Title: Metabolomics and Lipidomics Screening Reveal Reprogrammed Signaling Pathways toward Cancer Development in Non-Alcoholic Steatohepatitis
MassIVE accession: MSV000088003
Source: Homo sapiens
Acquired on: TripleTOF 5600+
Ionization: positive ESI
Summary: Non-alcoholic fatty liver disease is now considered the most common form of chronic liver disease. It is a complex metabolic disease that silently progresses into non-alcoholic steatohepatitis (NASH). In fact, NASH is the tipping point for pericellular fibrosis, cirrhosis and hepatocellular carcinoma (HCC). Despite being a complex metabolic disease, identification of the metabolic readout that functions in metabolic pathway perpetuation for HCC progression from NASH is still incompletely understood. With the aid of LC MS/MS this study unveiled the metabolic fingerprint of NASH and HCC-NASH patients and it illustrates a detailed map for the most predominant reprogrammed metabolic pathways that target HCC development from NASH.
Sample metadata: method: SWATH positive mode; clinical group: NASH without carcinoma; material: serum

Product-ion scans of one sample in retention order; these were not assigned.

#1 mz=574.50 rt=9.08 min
            peak_mz  relative abundance
           147.0481                 771
           191.0736                 320
           235.0993                 177
           255.1589                 203
           310.6967                 314
           322.2157                 420
           322.7151                 180
           323.7030                 365
           364.7418                 530
           365.2450                 412
           366.2284                 312
           379.2363                 294
           428.9431                 192
           457.2923                 199
           541.3071                 999
           542.3083                 278
           553.8254                 265
           555.2881                 328
           562.3383                 255
           563.3524                 212
           564.3523                 254
           569.3008                 246
           570.3669                 768
           570.7026                 834
           571.0367                 419
           571.2567                 595
           571.3679                 251
           572.3796                 173

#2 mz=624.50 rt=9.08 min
            peak_mz  relative abundance
           145.0672                 104
           147.0462                 689
           189.0934                 101
           191.0728                 306
           235.0988                 208
           279.1257                 112
           355.0676                 158
           377.7476                 145
           379.2336                 107
           420.2740                  97
           465.9667                  97
           585.3293                 901
           586.3442                 402
           586.8774                 105
           587.3348                 191
           607.3864                 292
           607.7222                 334
           608.0569                 215
           608.3822                 210
           610.1802                 187
           611.1779                  91
           613.3915                 346
           613.7258                 243
           614.0570                 173
           614.3943                 112
           615.2793                 999
           616.2834                 322
           617.2760                 193

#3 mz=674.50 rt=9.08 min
            peak_mz  relative abundance
           120.0798                 354
           177.0860                 999
           178.0884                 340
           235.1063                 241
           240.1339                 118
           324.1552                 512
           325.1606                 215
           382.1711                 211
           497.1976                 334
           498.1990                 116
           594.2165                 116
           610.7462                 147
           611.2443                 390
           612.2447                 122
           629.3561                 122
           641.9119                 124
           642.4176                 119
           645.7534                 143
           654.2631                 382
           654.7645                 258
           655.2690                 115
           657.2842                 116
           659.3041                 972
           660.3091                 265
           661.3064                 173
           663.2694                  97

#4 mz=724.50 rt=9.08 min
            peak_mz  relative abundance
           120.0794                 252
           177.0853                 999
           178.0890                 167
           235.1072                 175
           324.1544                 605
           325.1582                 138
           382.1709                 168
           497.1977                 252
           611.2420                 312
           654.2609                 366
           654.7628                 380
           655.2669                 174
           689.7823                 190
           690.2790                 192
           697.4467                 127
           698.7832                 356
           699.2873                 974
           699.7900                 569
           700.2913                 238
           703.3318                 527
           704.3363                 154
           709.7753                 346
           710.2763                 265
           717.7634                 396
           718.2637                 326
           718.7734                 388
           720.7673                 362
           721.2689                 313

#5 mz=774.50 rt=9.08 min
            peak_mz  relative abundance
           743.9788                 366
           744.4796                 380
           744.9821                 238
           752.9861                 579
           753.4854                 584
           753.9872                 323
           754.4873                 171
           755.4791                 227
           755.7233                 144
           755.8155                 211
           756.1516                 205
           756.2164                 122
           756.7237                 119
           758.7224                 104
           759.2328                  96
           761.3932                 999
           761.4781                 235
           761.8220                 293
           762.1552                 247
           762.3965                 373
           762.4853                 111
           763.4065                 309
           763.9653                 105
           765.4306                 224
           766.4555                 163
           767.4721                 235
           768.4716                 134
           772.4674                 118

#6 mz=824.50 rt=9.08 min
            peak_mz  relative abundance
           792.5042                  47
           792.8412                  55
           798.5040                  83
           798.8423                  96
           799.1779                  65
           799.5153                 190
           800.0171                 169
           800.5168                 103
           801.0094                  49
           805.4239                 999
           806.4277                 411
           807.4316                 184
           808.5189                 294
           809.0212                 261
           809.5217                 165
           810.0219                  74
           810.5101                  64
           811.0062                  41
           811.4999                  45
           819.4991                  70
           820.0110                  47
           820.5205                  84
           821.5135                  68
           824.4933                  45

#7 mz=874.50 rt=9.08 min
            peak_mz  relative abundance
           835.8559                 182
           836.1962                 141
           838.5333                 224
           850.5220                 142
           852.5214                 143
           853.2790                 158
           853.5275                 290
           855.0466                 506
           855.5476                 615
           856.0459                 333
           856.5346                 179
           857.3274                 684
           858.3257                 312
           859.3134                 156
           860.5276                 419
           861.5179                 244
           863.5278                 230
           864.0502                 944
           864.5534                 999
           865.0540                 580
           865.5507                 267
           866.0406                 222
           866.5441                 280
           866.8806                 269
           867.2234                 239
           867.5404                 194
           872.5491                 428
           872.8845                 332

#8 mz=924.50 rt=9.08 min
            peak_mz  relative abundance
           698.7823                 461
           699.2864                 647
           699.7839                 215
           902.5240                 252
           903.0276                 175
           903.5534                 247
           903.8985                 207
           904.2432                 178
           904.5653                 207
           905.5479                 223
           907.2913                 149
           908.5522                 168
           909.0620                 154
           909.3074                 264
           909.5726                 331
           909.9042                 405
           910.2452                 404
           910.5768                 699
           911.0760                 444
           911.5714                 402
           912.0667                 155
           912.5557                 177
           919.5819                 952
           920.0849                 999
           920.5825                 718
           921.0855                 288
           921.5745                 172
           922.5640                 151

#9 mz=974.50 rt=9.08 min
            peak_mz  relative abundance
           698.7953                 119
           717.7634                 161
           718.2684                 167
           946.6008                 119
           946.9249                 137
           947.2720                 114
           949.6120                 262
           950.5909                 404
           951.0701                 129
           951.5798                 144
           952.5980                 116
           957.5562                 265
           958.0450                 234
           958.5489                 196
           959.5796                 139
           963.5873                 159
           964.3255                 134
           964.4624                 159
           964.5798                 149
           966.1075                 252
           966.6122                 256
           967.1101                 160
           967.5998                 135
           969.5829                 120
           971.3655                 686
           971.5991                 999
           972.3738                 709
           972.6024                 619

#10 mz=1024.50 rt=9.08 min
            peak_mz  relative abundance
           994.6026                 310
           995.1093                 247
          1001.5741                 374
          1003.2842                 240
          1003.5992                 237
          1004.6053                 249
          1005.0894                 829
          1005.5934                 999
          1006.0852                 810
          1006.5928                 675
          1007.1075                 280
          1007.6114                 237
          1008.6091                 244
          1009.3274                 555
          1010.3398                 320
          1011.2998                 356
          1012.6151                 229
          1013.0740                 571
          1013.5766                 853
          1014.0718                 609
          1014.5800                 610
          1015.3976                 651
          1016.4038                 353
          1019.6266                 242
          1021.3121                 262
          1021.6403                 520
          1022.1391                 287
          1022.6408                 295

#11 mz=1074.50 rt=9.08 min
            peak_mz  relative abundance
           740.2859                 307
           869.3295                 314
           909.3411                 172
           926.3513                 566
           927.3564                 274
          1042.6500                 169
          1045.4142                 330
          1052.6300                 290
          1052.9990                 168
          1053.1395                 374
          1053.6344                 255
          1056.3906                 276
          1057.3823                 180
          1058.6617                 166
          1060.6602                 999
          1061.1301                 573
          1061.6334                 682
          1062.1237                 233
          1062.6429                 344
          1063.2909                 192
          1063.9872                 185
          1068.6075                 300
          1069.1198                 392
          1069.6221                 352
          1070.1060                 195
          1070.6274                 201
          1071.4348                 322
          1072.4175                 223

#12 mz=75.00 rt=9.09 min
            peak_mz  relative abundance
            53.0015                  87
            55.0545                  52
            58.0639                 100
            59.0488                 999
            60.0462                 122
            60.0817                  46
            61.0369                 269
            68.0527                  40
            69.0462                 140
            70.0651                  68
            72.0814                  55

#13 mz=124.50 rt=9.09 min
            peak_mz  relative abundance
            55.0557                 174
            58.0657                 800
            59.0492                 445
            59.0727                 197
            61.0287                 188
            65.0402                 429
            67.0549                 107
            69.0697                 114
            70.0646                 222
            72.0777                 158
            73.0646                 159
            77.0409                 157
            78.0375                  84
            84.0443                 107
            84.9578                 159
            91.0539                 190
            93.0342                  79
           101.0591                 110
           109.0095                 193
           114.0871                 175
           115.0558                 236
           117.0635                 215
           118.0855                 999
           119.0930                  82
           120.0855                  83
           121.0271                 257
           121.0851                  75
           122.0926                 281

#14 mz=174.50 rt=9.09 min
            peak_mz  relative abundance
            65.0381                 240
            77.0386                 377
            79.0536                 287
            81.0696                 208
            84.9588                 198
            91.0553                 386
            93.0614                 303
           103.0445                 260
           107.0837                 281
           110.0669                 250
           117.0673                 311
           118.0697                 394
           121.0299                 217
           130.0644                 273
           133.0633                 305
           135.0448                 528
           140.0593                 225
           142.0589                 216
           149.0248                 999
           152.0733                 408
           157.0904                 207
           158.0950                 280
           160.0816                 260
           161.0789                 365
           162.0596                 337
           162.1110                 926
           163.0393                 663
           170.0982                 366

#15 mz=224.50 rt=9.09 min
            peak_mz  relative abundance
            91.0558                 128
           117.0570                 134
           118.0649                 389
           130.0658                 502
           131.0704                 135
           132.0801                 180
           141.0110                 247
           142.0684                 187
           145.1000                 129
           146.0605                 305
           147.0825                 163
           149.0247                 470
           159.0929                 185
           160.0769                 378
           165.0556                 361
           170.0635                 199
           177.0542                 154
           179.0707                 871
           187.0909                 137
           188.0725                 431
           193.0881                 999
           194.0881                 150
           201.0468                 218
           205.1620                 452
           206.0829                 445
           219.0596                 314
           220.1824                 141
           221.0804                 202

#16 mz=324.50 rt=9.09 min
            peak_mz  relative abundance
            89.0601                 347
           118.0552                 409
           120.0802                 671
           124.0764                 321
           130.0661                 378
           133.0854                 999
           139.0749                 329
           147.0453                 856
           159.0947                 441
           161.0919                 354
           164.0720                 403
           177.1118                 325
           180.1003                 763
           181.1026                 398
           182.0824                 319
           183.1050                 461
           191.0728                 340
           199.1662                 358
           235.1057                 362
           283.1029                 410
           301.1331                 742
           302.1266                 592
           303.1629                 396
           305.0656                 383
           305.1794                 535
           307.0961                 321
           311.1261                 539
           321.1483                 627

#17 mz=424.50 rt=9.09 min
            peak_mz  relative abundance
            86.0620                 228
            89.0605                 683
           133.0860                 999
           149.0275                 257
           177.1136                 518
           180.1038                 287
           198.1368                 185
           199.1283                 185
           221.0875                 246
           221.1335                 571
           255.1594                 360
           295.1086                 210
           303.1738                 454
           384.2337                 838
           384.7378                 384
           385.2398                 185
           392.7492                 841
           393.2551                 441
           401.2624                 257
           409.1850                 184
           410.7718                 470
           411.2707                 211
           413.2587                 241
           415.2498                 280
           419.2034                 181
           419.7746                 262
           421.1634                 200
           421.2498                 219

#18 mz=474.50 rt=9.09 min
            peak_mz  relative abundance
            86.0608                 148
           147.0671                 232
           207.0325                 233
           221.0875                 188
           254.1757                 146
           255.1627                 191
           268.1703                 147
           281.0560                 148
           295.1065                 172
           296.2002                 451
           341.0175                 493
           342.0206                 184
           369.1242                 212
           429.0922                 308
           443.2874                 437
           445.1172                 444
           446.1330                 186
           447.1244                 171
           451.1989                 148
           452.1630                 266
           453.2184                 245
           457.2673                 250
           459.2981                 152
           461.3146                 157
           465.2676                 407
           466.3059                 999
           466.8105                 656
           467.3146                 212

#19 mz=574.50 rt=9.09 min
            peak_mz  relative abundance
            86.0597                 327
           147.0472                 914
           191.0715                 322
           255.1600                 227
           310.6954                 279
           322.2144                 494
           323.7029                 265
           324.2030                 234
           364.7407                 625
           365.2410                 306
           366.2293                 383
           379.2380                 287
           428.9471                 270
           541.3005                 999
           542.3114                 475
           543.3198                 225
           555.2845                 243
           557.3420                 223
           562.3542                 316
           563.3551                 208
           564.3526                 297
           569.2916                 302
           570.3699                 723
           570.7017                 977
           571.0378                 566
           571.2547                 497
           571.3677                 219
           572.3730                 214

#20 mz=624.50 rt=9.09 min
            peak_mz  relative abundance
           145.0698                 110
           147.0489                 683
           191.0753                 313
           235.1023                 185
           279.1287                 118
           355.0708                 114
           377.7535                 154
           379.2389                 108
           585.3326                 999
           586.3571                 519
           586.8826                 181
           587.3430                 181
           605.3554                 121
           607.3881                 204
           607.7229                 355
           608.0576                 246
           608.3793                 231
           610.1860                 175
           611.1803                 122
           612.1816                 108
           613.3928                 336
           613.7303                 280
           614.0615                 179
           614.3914                 144
           615.2827                 896
           616.2868                 358
           616.4054                 116
           617.2795                 198

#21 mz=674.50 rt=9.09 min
            peak_mz  relative abundance
           120.0815                 275
           121.0851                  75
           147.0485                  99
           177.0879                 999
           178.0906                 172
           235.1087                 202
           240.1379                  80
           324.1564                 453
           325.1613                 134
           382.1742                 160
           497.2010                 255
           528.2476                  88
           594.2184                  81
           610.7468                  91
           611.2470                 290
           612.2434                  94
           629.3599                 111
           645.2596                  75
           645.7559                 122
           654.2642                 363
           654.7653                 257
           655.2682                 119
           657.2885                 101
           659.3088                 551
           660.3101                 155
           661.3100                 115

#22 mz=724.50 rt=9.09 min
            peak_mz  relative abundance
           120.0818                 173
           177.0881                 695
           235.1096                 115
           324.1576                 377
           325.1612                 241
           382.1744                 111
           497.2006                 169
           611.2456                 176
           654.2672                 231
           654.7681                 244
           689.7838                 124
           690.2834                 134
           690.7810                 102
           697.4505                 104
           698.7880                 330
           699.2889                 999
           699.7942                 418
           700.2945                 113
           703.3344                 674
           704.3392                 202
           705.3369                 113
           709.7801                 231
           710.2831                 174
           717.7689                 253
           718.2683                 274
           718.7769                 200
           720.7723                 244
           721.2721                 161

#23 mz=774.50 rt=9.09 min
            peak_mz  relative abundance
           743.9795                 434
           744.4824                 348
           744.9849                 211
           752.9855                 638
           753.4852                 618
           753.9886                 319
           754.4886                 162
           755.4820                 230
           755.7231                 152
           755.8131                 244
           756.1530                 207
           756.2210                 143
           756.4865                 134
           758.7197                 180
           759.2320                 157
           761.3969                 999
           761.4814                 240
           761.8206                 349
           762.1569                 253
           762.3991                 364
           762.4818                 157
           763.4217                 320
           763.9687                 104
           764.4678                 216
           765.4354                 150
           767.4705                 209
           768.4686                 178
           772.4622                 106

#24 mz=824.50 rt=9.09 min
            peak_mz  relative abundance
           792.4997                  60
           792.8346                  67
           793.1708                  54
           793.4996                  49
           798.5047                 120
           798.8421                 112
           799.1752                  94
           799.5096                 217
           800.0087                 167
           800.5134                 138
           801.0055                  43
           805.4203                 999
           806.4202                 407
           807.4236                 226
           808.5115                 364
           809.0187                 296
           809.5190                 198
           810.0140                  63
           810.5074                  66
           810.9979                  45
           811.5005                  51
           818.5020                  56
           819.5060                  73
           819.9999                  40
           820.5097                  72
           821.5082                  65
           824.5014                  43

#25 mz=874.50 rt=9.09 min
            peak_mz  relative abundance
           838.5240                 211
           853.2776                 241
           853.5190                 267
           853.7779                 185
           855.0422                 562
           855.5411                 699
           856.0438                 384
           856.5317                 325
           857.3275                 999
           858.3292                 543
           859.3353                 232
           860.5240                 677
           861.5173                 386
           862.5205                 226
           863.5242                 283
           864.0487                 965
           864.5494                 983
           865.0502                 596
           865.5408                 317
           866.5400                 353
           866.8837                 299
           867.2098                 335
           867.5384                 309
           868.5018                 238
           869.3188                 465
           870.3195                 314
           872.5457                 468
           872.8809                 541

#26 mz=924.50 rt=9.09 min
            peak_mz  relative abundance
           698.7881                 344
           699.2871                 313
           900.5548                 192
           900.8898                 189
           902.0029                 206
           902.5193                 257
           903.0053                 196
           903.5507                 377
           903.9041                 238
           904.2396                 297
           904.5640                 280
           905.5526                 326
           907.2850                 215
           908.3146                 223
           908.8082                 231
           909.0610                 204
           909.3188                 309
           909.5684                 471
           909.9102                 381
           910.2357                 467
           910.5815                 799
           911.0789                 504
           911.5770                 410
           912.0673                 247
           919.5824                 906
           920.0878                 999
           920.5834                 718
           921.0857                 297

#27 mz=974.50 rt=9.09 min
            peak_mz  relative abundance
           698.7870                 190
           709.7770                 153
           717.7676                 297
           718.2673                 190
           728.7635                 204
           946.5898                 147
           946.9229                 194
           947.2638                 173
           949.6070                 360
           950.5848                 491
           951.0531                 201
           951.5869                 228
           952.5854                 141
           953.5908                 148
           957.5524                 333
           958.0438                 266
           958.5504                 264
           959.0657                 152
           964.4465                 133
           966.1118                 223
           966.6110                 408
           967.1140                 221
           967.6074                 160
           969.5876                 165
           971.3736                 999
           971.5901                 795
           972.3770                 708
           972.6013                 567

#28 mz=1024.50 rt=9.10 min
            peak_mz  relative abundance
           994.0967                 200
           994.6038                 200
          1000.6019                 191
          1001.5795                 264
          1002.6094                 234
          1003.5977                 211
          1005.0850                 939
          1005.5877                 999
          1006.0906                 796
          1006.5938                 389
          1007.0884                 218
          1009.3057                 376
          1010.3362                 265
          1011.3210                 344
          1011.6147                 215
          1013.0779                 425
          1013.5730                 644
          1014.0756                 607
          1014.5804                 229
          1015.0247                 362
          1015.3955                 549
          1016.4052                 386
          1016.6182                 249
          1020.6287                 223
          1021.2997                 216
          1021.6287                 346
          1022.1375                 369
          1022.6356                 250

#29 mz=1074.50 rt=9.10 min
            peak_mz  relative abundance
           740.2919                 320
           869.3362                 261
           909.3269                 234
           926.3461                 559
           927.3510                 221
          1042.6515                 223
          1045.4221                 324
          1050.6274                 187
          1052.6355                 283
          1053.1422                 266
          1053.2617                 182
          1053.6333                 215
          1056.3944                 318
          1057.3865                 183
          1060.6436                 999
          1061.1213                 662
          1061.6461                 769
          1062.1294                 188
          1062.6554                 396
          1063.6417                 204
          1063.9998                 195
          1068.6107                 351
          1069.1179                 316
          1069.6185                 371
          1070.1240                 215
          1070.6415                 170
          1071.4204                 349
          1072.4243                 242

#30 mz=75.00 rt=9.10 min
            peak_mz  relative abundance
            51.0240                  53
            53.0033                 161
            55.0549                  47
            58.0279                  54
            59.0501                 999
            60.0476                  83
            60.0800                  58
            61.0385                 202
            69.0444                  84
            72.0818                  42
